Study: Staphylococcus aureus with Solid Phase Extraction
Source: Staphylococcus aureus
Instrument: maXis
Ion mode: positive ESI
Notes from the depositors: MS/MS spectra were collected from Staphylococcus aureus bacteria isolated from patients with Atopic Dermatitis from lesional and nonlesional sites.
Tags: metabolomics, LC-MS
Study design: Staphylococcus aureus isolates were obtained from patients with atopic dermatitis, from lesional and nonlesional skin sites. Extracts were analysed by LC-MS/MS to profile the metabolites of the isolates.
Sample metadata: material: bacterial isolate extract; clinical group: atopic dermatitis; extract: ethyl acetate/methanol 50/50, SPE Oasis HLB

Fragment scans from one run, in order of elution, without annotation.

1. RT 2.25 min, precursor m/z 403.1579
mz,intensity
129.109,13
135.905,11
136.078,8
165.075,7
174.992,7
181.073,4
199.030,11
217.134,10
231.125,10
258.120,8
258.159,12
306.148,13
321.038,7
343.081,10
378.161,7
401.213,6
403.162,100

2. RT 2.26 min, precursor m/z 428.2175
mz,intensity
104.052,22
110.070,35
166.059,20
181.095,36
183.155,27
199.110,24
217.084,19
217.116,100
235.120,76
252.084,32
266.122,54
269.104,64
270.105,24
294.120,22
314.166,89
363.176,33
366.165,21
397.171,31

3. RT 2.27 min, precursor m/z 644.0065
mz,intensity
84.035,17
116.073,18
217.115,27
218.118,19
235.116,50
252.076,21
266.126,41
314.171,100
315.174,23
335.201,14
363.177,19
391.172,23
476.279,17
491.225,23
586.260,16
641.827,20
642.337,26
644.007,71

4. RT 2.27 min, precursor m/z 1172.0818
mz,intensity
251.083,86
252.085,8
253.080,8
379.165,7
501.214,7
668.321,8
703.923,10
717.921,12
763.968,6
785.585,10
822.140,6
943.827,8
943.907,9
943.996,100
944.990,29
951.566,11
991.231,6
999.491,8

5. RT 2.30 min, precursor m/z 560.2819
mz,intensity
157.131,17
204.100,18
217.112,32
231.098,11
249.106,17
284.972,25
315.121,10
349.046,8
368.128,11
402.167,9
444.201,20
503.701,18
515.198,13
519.284,18
532.301,14
539.328,9
557.213,11
560.280,100

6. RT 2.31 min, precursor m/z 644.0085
mz,intensity
218.121,21
226.112,24
235.118,68
246.916,20
252.072,20
253.143,26
266.115,27
268.116,24
276.107,35
312.772,24
314.167,77
320.155,25
334.188,23
369.145,20
397.167,41
452.226,23
642.319,41
644.010,100

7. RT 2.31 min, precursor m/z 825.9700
mz,intensity
245.889,9
246.063,7
264.887,5
265.904,5
285.099,5
321.900,7
335.899,5
356.886,8
429.924,8
449.040,7
469.914,6
561.906,5
679.068,6
693.888,9
693.958,12
712.009,5
728.207,5
825.971,100

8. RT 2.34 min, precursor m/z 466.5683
mz,intensity
110.073,25
111.083,12
153.102,13
163.088,17
165.063,14
166.048,100
181.097,14
206.139,11
211.140,12
235.118,37
250.148,12
265.121,32
266.122,18
279.146,19
300.152,12
345.178,15
349.222,13
377.219,13

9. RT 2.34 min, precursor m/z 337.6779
mz,intensity
84.044,9
84.079,8
115.095,9
130.048,25
143.116,81
144.112,12
147.072,9
149.073,7
171.112,60
172.108,17
207.035,9
227.102,18
233.122,11
244.128,100
245.137,24
261.124,38
262.129,10
325.164,10

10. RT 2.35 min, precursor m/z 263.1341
mz,intensity
116.060,85
116.075,100
205.078,65
253.071,90

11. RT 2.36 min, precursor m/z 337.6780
mz,intensity
85.929,12
129.099,8
130.053,10
143.117,50
147.081,8
169.096,9
171.108,48
227.103,20
234.123,7
244.126,100
245.128,10
245.162,7
247.135,10
261.123,14
266.159,10
295.185,9
300.110,6
320.187,8

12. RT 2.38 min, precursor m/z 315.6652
mz,intensity
102.056,32
120.062,31
130.047,60
132.103,35
147.076,62
152.110,38
183.126,31
209.104,35
217.123,36
222.122,63
229.153,65
236.138,33
240.131,100
244.138,63
272.130,64
294.170,37
306.116,33
309.039,32

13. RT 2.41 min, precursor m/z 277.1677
mz,intensity
84.046,67
101.065,51
130.049,31
136.074,48
143.116,36
147.076,21
149.023,42
167.065,35
169.129,70
171.115,76
183.108,30
197.136,57
198.228,11
211.147,100
227.061,52
227.107,57
241.161,61
244.124,92

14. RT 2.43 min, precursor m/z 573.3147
mz,intensity
169.104,11
181.095,11
197.104,14
213.087,11
217.118,24
218.129,11
227.139,10
245.121,12
273.143,10
277.044,10
300.140,8
314.171,24
320.195,9
331.113,10
361.342,10
376.041,9
570.276,16
573.311,100

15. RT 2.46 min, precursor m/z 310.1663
mz,intensity
85.083,14
101.108,15
103.990,12
104.052,72
105.054,26
106.047,34
126.051,14
131.089,13
181.098,12
183.209,12
217.127,17
226.135,11
226.159,18
244.164,100
245.128,24
245.172,16
257.125,14
310.165,12

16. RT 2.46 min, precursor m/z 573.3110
mz,intensity
159.075,71
169.061,56
185.159,56
203.113,52
218.052,68
247.097,69
250.910,64
304.190,96
327.147,60
327.207,63
350.189,88
358.113,70
428.214,73
447.253,73
448.256,61
558.273,53
571.332,100
573.310,69

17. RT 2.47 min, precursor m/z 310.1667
mz,intensity
104.052,100
105.054,5
106.047,6
116.068,5
121.084,4
129.103,8
195.108,5
217.128,11
218.129,5
226.149,10
227.146,6
244.125,4
244.165,57
245.167,7
247.097,4
286.152,5
300.180,5
310.167,4

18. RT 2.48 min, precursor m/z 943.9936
mz,intensity
286.137,70
304.158,73
307.115,46
334.092,67
368.026,100
443.146,46
519.114,81
526.142,71
576.236,54
577.076,76
585.177,59
627.353,52
635.779,92
637.313,54
796.177,73
812.070,71
814.423,56
910.011,51

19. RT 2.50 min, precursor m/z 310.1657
mz,intensity
84.081,9
104.052,100
129.099,27
147.115,11
185.134,4
217.132,31
219.088,10
226.161,15
227.115,8
229.099,8
244.134,6
244.167,83
245.158,13
246.169,6
251.052,14
262.099,6
286.161,10
310.167,10

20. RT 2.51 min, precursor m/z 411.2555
mz,intensity
130.085,17
169.091,23
169.118,21
169.146,22
170.132,15
171.078,15
195.050,16
197.123,53
198.125,18
199.112,28
213.077,20
215.137,100
298.178,26
299.176,20
302.093,14
371.151,20
409.207,24
411.261,72

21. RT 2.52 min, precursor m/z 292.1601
mz,intensity
83.018,56
229.156,14
233.073,25
233.125,100
251.134,25
257.096,21
269.147,17

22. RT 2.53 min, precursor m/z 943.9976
mz,intensity
206.991,15
331.118,11
399.225,10
400.156,8
443.139,6
482.236,10
492.740,6
572.468,10
582.195,9
586.932,6
625.299,7
644.117,6
650.765,10
660.235,7
723.995,9
760.735,8
785.306,6
943.989,100

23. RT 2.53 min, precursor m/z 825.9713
mz,intensity
220.974,7
243.896,6
256.961,7
263.895,10
265.895,7
357.912,6
423.251,7
469.920,15
503.942,7
520.635,7
563.965,7
573.171,9
581.950,8
614.207,6
615.158,6
693.942,6
699.311,7
825.965,100

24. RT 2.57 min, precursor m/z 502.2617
mz,intensity
170.033,14
177.044,14
211.143,20
222.123,20
240.101,16
240.145,13
248.118,17
263.145,13
264.141,15
266.121,15
267.116,15
286.184,13
309.869,13
330.173,15
342.201,14
369.182,14
387.201,35
502.265,100

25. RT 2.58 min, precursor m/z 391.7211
mz,intensity
111.042,32
147.074,36
167.043,26
183.080,22
183.141,27
200.136,100
211.146,51
212.135,19
217.125,25
225.000,19
228.135,83
229.124,26
231.093,19
280.131,22
306.105,18
308.192,29
347.088,22
389.194,21

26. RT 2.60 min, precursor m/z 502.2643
mz,intensity
171.098,21
172.944,13
211.103,17
217.098,13
240.131,15
245.110,14
264.134,17
313.107,15
316.229,15
335.159,17
341.984,17
359.197,15
370.191,14
387.178,22
394.205,17
431.749,15
491.254,18
502.268,100

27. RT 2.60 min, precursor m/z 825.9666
mz,intensity
147.073,7
180.110,9
227.953,7
245.897,12
245.940,6
283.131,6
330.112,7
358.888,7
363.006,11
401.152,7
447.909,7
449.917,6
478.167,6
581.933,14
693.939,6
695.950,8
790.017,7
825.964,100

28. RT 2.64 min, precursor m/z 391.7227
mz,intensity
147.077,49
149.013,11
184.115,9
186.095,8
195.114,12
200.138,100
211.142,12
228.059,7
228.134,48
231.098,11
244.156,7
248.121,28
249.120,7
254.166,8
308.190,12
309.188,8
310.181,7
329.073,8

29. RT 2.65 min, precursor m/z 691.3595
mz,intensity
156.087,35
183.146,36
195.111,57
201.125,36
235.122,51
249.094,54
252.133,37
266.126,100
279.153,51
345.169,40
363.172,34
376.123,40
395.233,38
500.225,41
544.237,35
544.287,55
628.292,42
691.361,60

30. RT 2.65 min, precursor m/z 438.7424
mz,intensity
85.084,24
86.099,22
102.055,26
129.103,55
136.075,30
148.059,100
169.138,34
200.170,22
226.119,36
261.145,54
275.143,23
292.165,67
336.168,24
339.195,32
342.143,22
391.232,74
392.236,29
418.168,22

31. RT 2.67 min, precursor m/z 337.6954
mz,intensity
121.083,18
150.065,18
166.055,22
172.099,26
179.041,18
185.164,78
186.169,19
191.107,17
205.132,20
210.111,21
213.159,100
237.119,23
238.117,18
239.110,21
278.135,21
312.152,28
334.175,31
335.253,18

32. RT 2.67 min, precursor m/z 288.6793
mz,intensity
93.046,6
110.069,20
116.071,100
117.063,8
129.101,5
138.073,6
166.064,8
178.132,28
179.133,10
183.146,7
223.156,31
227.143,6
233.164,8
251.147,68
252.147,6
253.132,9
273.109,5
278.192,6

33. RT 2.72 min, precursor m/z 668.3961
mz,intensity
183.147,17
211.145,19
214.116,16
233.123,14
248.122,29
258.098,15
283.073,15
308.209,47
343.197,13
440.135,18
458.259,18
522.319,13
555.226,15
555.312,24
556.324,26
557.309,15
574.960,17
668.404,100

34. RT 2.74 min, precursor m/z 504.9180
mz,intensity
104.051,49
150.059,21
151.057,27
181.097,47
183.147,29
235.120,49
241.098,38
244.131,26
249.125,100
252.080,33
269.102,68
277.103,23
296.159,61
335.179,26
363.172,30
380.171,27
391.173,26
471.232,24

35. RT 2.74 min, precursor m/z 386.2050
mz,intensity
88.037,14
96.066,9
106.043,13
110.067,10
120.071,21
172.038,11
183.155,19
203.106,9
204.104,9
205.072,10
226.152,12
229.109,11
243.151,15
244.147,15
271.143,9
289.150,11
384.152,10
386.208,100

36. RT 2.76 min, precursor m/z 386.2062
mz,intensity
96.078,13
140.068,32
147.102,15
159.009,18
181.091,14
203.110,18
206.082,19
243.047,24
243.147,64
266.124,14
277.156,17
284.058,22
289.153,58
290.147,14
290.181,14
346.042,21
358.212,15
386.202,100

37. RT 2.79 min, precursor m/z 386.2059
mz,intensity
106.051,37
120.059,30
154.101,14
166.096,19
167.113,15
186.126,15
197.124,29
203.105,22
204.115,16
212.147,24
214.129,19
225.119,21
243.146,40
289.149,33
345.046,19
354.195,20
363.095,14
386.203,100

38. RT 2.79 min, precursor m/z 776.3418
mz,intensity
203.100,76
225.117,15
258.113,20
296.152,16
340.107,21
340.150,70
341.150,19
366.163,23
383.188,53
411.189,54
414.233,16
509.276,14
546.261,17
574.252,100
575.243,44
773.435,49
774.434,27
776.353,66

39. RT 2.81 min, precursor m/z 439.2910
mz,intensity
98.059,11
183.148,13
184.151,15
195.102,17
211.122,18
211.142,28
212.145,15
214.110,11
229.152,100
230.151,14
308.192,14
322.104,11
326.199,50
327.187,11
327.209,19
347.084,14
379.078,12
393.044,11

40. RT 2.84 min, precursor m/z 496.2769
mz,intensity
169.064,17
183.146,38
211.145,14
247.138,11
253.139,13
266.083,12
266.111,48
267.120,14
328.184,11
351.201,100
352.211,14
379.196,54
380.160,11
435.147,11
450.260,13
479.273,12
494.239,16
496.275,77

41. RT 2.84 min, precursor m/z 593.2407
mz,intensity
102.058,65
199.125,58
213.059,59
230.124,57
244.894,84
245.091,64
267.112,72
279.129,100
284.125,55
287.096,57
296.102,81
316.183,88
357.187,84
435.314,66
502.251,60
545.198,58
569.213,69
590.327,92

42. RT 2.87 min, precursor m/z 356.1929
mz,intensity
116.070,11
198.116,6
216.143,10
244.165,8
271.187,12
305.157,7
306.144,7
307.171,10
317.211,9
342.186,7
346.201,11
354.136,6
356.194,100

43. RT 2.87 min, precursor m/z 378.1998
mz,intensity
86.098,18
90.033,22
117.071,24
147.066,19
169.108,22
170.131,29
173.122,26
178.010,19
195.082,33
212.101,100
227.112,23
229.159,84
230.158,26
278.150,27
288.157,19
312.197,21
326.155,19
354.175,21

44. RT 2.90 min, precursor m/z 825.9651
mz,intensity
196.074,16
226.123,18
245.886,10
292.917,12
319.943,9
337.906,20
342.197,9
355.215,9
427.902,9
432.234,10
444.521,17
461.982,12
469.914,11
618.296,9
678.018,11
695.909,11
822.042,11
825.971,100

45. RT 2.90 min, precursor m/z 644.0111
mz,intensity
86.093,43
184.159,32
200.111,35
209.093,35
227.104,31
266.134,36
273.095,32
274.841,35
283.081,30
309.211,49
340.134,74
356.119,30
363.185,34
413.234,40
489.279,40
490.298,33
516.277,30
644.012,100

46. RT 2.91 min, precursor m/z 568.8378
mz,intensity
213.084,4
226.119,6
230.076,3
230.112,100
231.116,12
329.177,3
339.199,4
468.241,5
568.838,6

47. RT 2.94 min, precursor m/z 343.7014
mz,intensity
112.081,4
120.076,6
154.096,6
157.110,5
169.106,6
197.100,6
198.107,4
211.143,6
214.127,30
215.125,8
217.125,4
229.153,100
230.125,4
230.159,16
242.123,4
294.171,4
311.182,13
339.206,4

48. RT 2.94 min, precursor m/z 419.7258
mz,intensity
133.062,6
183.147,5
213.103,3
217.134,6
230.112,100
231.115,11
245.124,8
246.132,4
252.129,8
285.191,3
337.223,8
365.216,11
366.225,4

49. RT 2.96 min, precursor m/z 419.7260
mz,intensity
183.147,8
213.087,10
217.134,12
230.113,100
231.115,11
245.123,7
252.132,6
337.220,12
365.217,17
366.220,5
399.203,4

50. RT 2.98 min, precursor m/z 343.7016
mz,intensity
112.086,21
115.086,15
120.072,10
133.029,9
169.100,23
186.132,11
197.105,20
200.105,11
214.124,29
229.127,26
229.155,100
230.155,24
231.163,9
246.142,9
311.154,16
318.075,10
319.213,11
342.100,13

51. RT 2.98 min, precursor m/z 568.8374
mz,intensity
129.103,6
147.080,4
226.117,6
228.163,8
229.176,3
230.112,100
231.115,13
243.131,4
261.119,3
325.180,3
326.226,4
329.182,7
339.191,4
355.166,4
468.242,6
567.216,3

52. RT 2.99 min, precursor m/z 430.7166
mz,intensity
116.068,29
120.083,22
144.064,21
155.070,21
189.091,27
216.120,39
217.131,100
218.135,28
225.152,21
231.107,22
244.122,24
244.154,34
245.133,46
246.128,22
330.180,18
367.157,25
405.206,32
430.722,39

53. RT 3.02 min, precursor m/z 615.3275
mz,intensity
101.075,25
147.077,29
173.129,98
226.119,24
227.119,23
244.127,38
266.123,49
316.187,25
340.160,46
341.180,100
342.180,26
447.231,28
500.228,24
555.309,45
556.321,38
577.293,61
578.286,39
615.326,48

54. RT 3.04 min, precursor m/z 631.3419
mz,intensity
155.082,21
183.154,27
184.155,28
192.099,26
211.140,22
212.144,28
223.091,19
239.138,16
257.091,21
284.135,27
330.176,20
338.228,19
458.691,21
461.277,21
475.230,16
486.217,17
536.740,17
631.338,100

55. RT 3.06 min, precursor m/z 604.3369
mz,intensity
130.047,7
147.076,24
173.125,10
183.151,10
211.147,6
226.114,15
248.121,31
308.196,7
340.163,22
357.185,7
409.243,7
426.259,7
453.242,10
458.257,7
538.302,9
555.313,100
556.312,15
557.314,8

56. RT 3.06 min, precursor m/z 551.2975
mz,intensity
86.106,10
183.112,33
183.143,9
200.137,100
201.126,12
201.140,13
211.139,13
215.134,26
216.145,9
228.135,77
229.153,22
250.121,10
325.184,14
326.210,58
338.165,8
487.278,13
526.709,8
551.295,11

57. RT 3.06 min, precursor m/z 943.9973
mz,intensity
174.036,14
205.072,13
212.101,12
233.129,16
249.144,13
295.171,12
332.148,12
337.222,15
346.720,14
374.125,16
460.157,13
488.220,12
513.245,15
528.048,15
533.742,13
681.313,15
867.307,13
944.000,100

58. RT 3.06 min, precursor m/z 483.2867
mz,intensity
101.069,12
110.095,16
126.052,11
171.110,10
178.142,20
183.142,10
215.136,100
216.140,10
233.061,11
233.148,10
244.132,12
278.120,13
298.272,11
302.696,18
372.215,17
377.236,11
394.169,10
474.254,11

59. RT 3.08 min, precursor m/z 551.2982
mz,intensity
106.052,18
183.113,15
184.150,17
200.137,85
201.123,15
215.141,43
228.129,71
229.151,53
235.110,17
250.128,27
288.101,16
326.206,100
344.180,16
428.219,17
438.240,31
531.327,15
534.273,15
535.268,21

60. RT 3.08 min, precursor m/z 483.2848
mz,intensity
99.060,29
166.053,15
167.117,14
183.140,15
184.141,17
211.144,13
212.140,17
215.137,100
216.135,32
229.157,13
249.099,16
263.107,12
313.146,18
316.185,43
375.662,20
391.200,13
414.158,16
426.250,26

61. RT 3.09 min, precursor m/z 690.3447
mz,intensity
198.121,29
217.102,26
226.115,30
235.118,46
266.126,42
269.103,39
278.146,70
280.156,30
296.172,46
314.140,27
323.170,41
331.158,70
332.161,30
341.179,28
395.233,26
397.161,40
428.209,100
429.211,30

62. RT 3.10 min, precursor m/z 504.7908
mz,intensity
197.126,8
213.085,4
230.111,100
231.114,17
232.114,3
325.183,5
339.198,6
468.233,4
503.282,5

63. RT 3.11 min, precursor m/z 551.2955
mz,intensity
95.011,11
106.049,8
120.065,8
157.114,7
183.115,7
184.148,7
200.140,56
228.127,23
229.151,14
230.161,8
250.129,8
325.183,13
326.202,100
327.208,22
437.732,10
449.237,7
487.212,8
508.968,8

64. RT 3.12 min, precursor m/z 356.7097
mz,intensity
115.093,3
132.102,9
141.107,3
153.107,3
180.076,6
181.094,4
183.124,8
195.120,8
197.078,3
197.104,7
197.129,3
223.117,10
229.153,100
230.112,4
230.157,14
240.144,19
252.042,4
319.183,4

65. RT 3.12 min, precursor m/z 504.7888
mz,intensity
115.082,5
213.093,5
226.112,8
227.098,5
230.079,9
230.114,100
231.113,24
232.118,4
237.162,4
293.190,4
325.178,5
357.211,4
412.194,4
438.274,5
457.276,4
469.204,4
469.241,8
484.121,4

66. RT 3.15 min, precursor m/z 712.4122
mz,intensity
129.100,8
159.117,9
183.149,8
229.154,12
249.096,7
263.140,9
360.158,7
370.093,8
417.108,8
428.208,17
439.252,8
441.669,10
484.274,9
496.266,8
600.326,8
600.866,9
617.698,7
712.416,100

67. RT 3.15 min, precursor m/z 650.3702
mz,intensity
183.143,22
195.114,21
226.112,24
230.111,96
235.120,39
243.146,19
266.120,43
278.148,18
280.166,17
323.121,21
323.170,21
331.157,21
339.201,25
373.180,22
427.238,17
428.212,100
429.196,19
444.184,19

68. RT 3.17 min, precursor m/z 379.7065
mz,intensity
102.056,47
118.084,100
143.120,31
171.111,51
199.104,45
200.098,24
217.128,23
227.097,74
229.116,41
243.043,19
245.126,52
247.124,30
268.118,19
268.174,36
296.062,21
344.188,50
346.183,20
377.229,20

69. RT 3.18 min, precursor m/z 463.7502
mz,intensity
101.066,13
116.067,14
127.087,8
193.096,8
195.146,10
199.137,12
245.113,100
246.119,24
250.073,18
260.155,11
351.130,8
355.161,11
365.171,9
395.242,9
411.194,8
413.252,13
420.088,8
455.256,12

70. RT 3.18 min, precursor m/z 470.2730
mz,intensity
86.097,43
119.090,58
165.104,31
171.109,29
209.097,37
215.144,39
216.135,38
219.134,32
225.033,26
229.154,100
262.099,50
279.176,24
311.037,40
329.074,35
360.185,36
376.225,50
438.230,32
467.283,37

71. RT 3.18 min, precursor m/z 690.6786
mz,intensity
120.085,30
183.140,31
209.090,30
216.097,30
226.115,31
235.117,40
269.104,40
278.151,85
323.172,39
331.162,30
363.179,55
377.208,34
397.165,59
428.211,100
429.214,58
573.317,36
673.339,34
687.385,40

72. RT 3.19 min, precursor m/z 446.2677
mz,intensity
183.153,9
198.093,8
226.124,16
228.058,8
229.156,35
261.157,8
293.203,8
313.180,9
326.158,18
326.206,100
327.163,7
327.211,12
328.222,12
340.162,38
381.232,8
408.226,8
425.254,12
437.216,8

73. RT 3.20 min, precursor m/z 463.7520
mz,intensity
84.043,20
183.093,18
187.073,19
197.131,15
204.098,13
211.124,12
229.152,18
237.197,13
242.052,17
245.112,100
245.147,15
294.161,13
295.177,13
299.187,11
312.187,13
335.173,17
374.159,11
446.903,11

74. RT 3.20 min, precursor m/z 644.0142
mz,intensity
217.084,33
229.151,33
235.116,57
236.130,32
249.106,32
270.143,36
274.157,29
302.159,28
324.169,28
331.155,47
395.219,46
424.289,34
428.208,87
446.226,30
530.301,100
553.265,28
641.371,32
644.023,69
